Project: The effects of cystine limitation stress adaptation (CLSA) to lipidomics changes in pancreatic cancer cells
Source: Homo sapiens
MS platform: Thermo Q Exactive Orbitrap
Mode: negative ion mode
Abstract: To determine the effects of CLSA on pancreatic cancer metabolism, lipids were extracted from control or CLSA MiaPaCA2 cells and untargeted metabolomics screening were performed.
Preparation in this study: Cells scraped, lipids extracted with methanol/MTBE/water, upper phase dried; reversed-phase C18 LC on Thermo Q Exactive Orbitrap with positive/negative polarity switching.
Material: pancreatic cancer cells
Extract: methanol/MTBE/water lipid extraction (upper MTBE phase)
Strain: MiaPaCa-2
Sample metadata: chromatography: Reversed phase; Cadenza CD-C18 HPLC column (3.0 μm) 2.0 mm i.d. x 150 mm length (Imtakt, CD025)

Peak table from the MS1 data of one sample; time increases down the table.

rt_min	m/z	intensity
8.46	351.0087	6.0e4
8.46	315.0096	5.5e4
8.46	423.0080	5.4e4
8.46	561.2564	5.3e4
8.46	293.1246	4.9e4
8.46	494.1885	4.9e4
8.49	567.2677	6.7e4
8.49	311.2232	5.9e4
8.49	332.9223	5.6e4
8.49	211.0619	5.2e4
8.53	451.0395	5.9e4
8.53	501.1962	5.1e4
8.53	555.2676	5.0e4
8.53	429.2136	4.9e4
8.53	241.2178	4.8e4
8.53	473.1656	4.8e4
8.56	355.2647	8.3e4
8.56	191.9471	5.9e4
8.56	304.1123	5.1e4
8.56	392.1204	4.7e4
8.61	457.3175	8.2e4
8.61	443.1929	5.6e4
8.61	366.1411	5.4e4
8.61	417.1400	5.3e4
8.64	207.9318	1.9e5
8.64	424.1831	7.0e4
8.64	221.0673	5.3e4
8.64	341.1245	5.0e4
8.64	545.2234	4.7e4
8.67	478.1936	5.9e4
8.67	297.1347	4.9e4
8.67	406.1721	4.9e4
8.71	424.1468	6.1e4
8.71	232.9449	4.8e4
8.74	492.2092	6.7e4
8.74	403.1234	5.2e4
8.77	349.2424	2.9e5
8.77	326.9041	9.4e4
8.77	320.0992	7.5e4
8.77	440.1781	7.3e4
